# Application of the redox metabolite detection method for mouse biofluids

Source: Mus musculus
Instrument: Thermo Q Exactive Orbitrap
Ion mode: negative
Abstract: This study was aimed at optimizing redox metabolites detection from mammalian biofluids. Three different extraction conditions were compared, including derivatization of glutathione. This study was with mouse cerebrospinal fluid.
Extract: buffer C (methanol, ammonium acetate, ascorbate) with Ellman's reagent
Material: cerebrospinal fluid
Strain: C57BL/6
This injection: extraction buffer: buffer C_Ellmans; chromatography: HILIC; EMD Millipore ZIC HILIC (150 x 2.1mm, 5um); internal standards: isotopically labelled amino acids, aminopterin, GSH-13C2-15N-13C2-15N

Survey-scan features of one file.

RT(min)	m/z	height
3.24	274.984	6.4e6
3.24	150.986	2.0e6
3.24	167.989	1.4e6
3.24	147.020	1.1e6
3.26	366.979	2.1e6
3.29	124.994	2.3e6
3.31	365.975	1.4e7
3.31	410.960	8.6e6
3.31	367.971	1.2e6
3.31	319.969	4.0e6
3.34	107.991	5.2e6
3.36	94.981	3.0e6
3.39	170.009	6.4e6
3.39	82.996	1.3e6
3.41	110.991	1.2e7
3.43	426.937	1.3e8
3.43	338.958	3.4e6
3.43	229.954	1.2e6
3.46	124.994	5.6e6
3.48	126.968	1.4e7
3.48	110.991	1.4e7
3.48	136.004	2.0e6
3.51	142.963	2.2e6
3.53	184.961	9.2e7
3.53	154.963	3.5e7
3.53	228.951	2.0e7
3.53	122.991	1.8e7
3.53	291.957	1.6e6
3.53	261.958	1.1e6
3.55	292.964	6.6e6
3.56	289.954	2.9e6
3.56	429.936	2.9e6
3.56	170.958	1.1e6
3.56	294.960	9.4e5
3.56	114.968	9.3e5
3.56	321.985	8.4e5
3.58	382.948	2.2e6
3.58	230.947	2.0e6
3.61	107.991	9.6e6
3.61	124.994	7.0e6
3.61	185.960	1.4e6
3.63	822.914	1.8e6
3.63	394.931	9.6e5
3.65	153.988	1.2e6
3.65	257.868	1.0e6
3.68	109.983	8.6e5
3.70	197.481	1.6e6
3.70	258.998	1.2e6
3.73	197.977	1.1e6
3.73	258.032	1.1e6
3.73	159.985	1.0e6
3.73	234.985	8.7e5
3.75	153.992	1.1e7
3.75	153.988	2.1e6
3.75	258.012	1.2e6
3.78	122.991	4.0e7
3.78	458.910	9.6e5
3.78	416.947	8.3e5
3.80	258.998	1.8e6
3.80	129.019	1.2e6
3.80	146.007	1.2e6
3.83	258.028	2.3e6
3.83	228.996	1.6e6
3.83	812.922	1.3e6
3.83	202.013	1.2e6
3.85	197.977	2.3e6
3.85	189.979	2.2e6
3.85	177.001	8.4e5
3.87	173.026	1.5e6
3.87	235.977	1.3e6
3.87	258.016	1.3e6
3.87	258.038	8.8e5
3.90	258.012	2.1e6
3.90	258.023	1.6e6
3.90	151.994	1.1e6
3.90	140.050	1.1e6
3.90	262.989	9.0e5
3.92	197.480	2.0e6
3.92	246.985	8.3e5
3.94	228.996	1.8e6
3.95	138.020	1.7e7
3.95	233.986	1.3e6
3.95	306.967	1.1e6
3.97	260.970	8.9e5
3.97	138.980	2.6e6
4.00	257.955	3.8e6
4.00	176.984	1.8e6
4.00	154.996	1.4e6
4.00	87.996	9.8e5
4.00	91.773	8.4e5
4.00	87.995	8.4e5
4.01	262.988	1.8e6
4.02	258.032	1.8e6
4.02	138.968	1.7e6
4.02	141.985	1.4e6
4.02	235.977	1.3e6
4.02	177.001	1.1e6
4.04	135.986	6.3e6
4.04	123.986	4.0e6
4.04	257.872	3.7e6
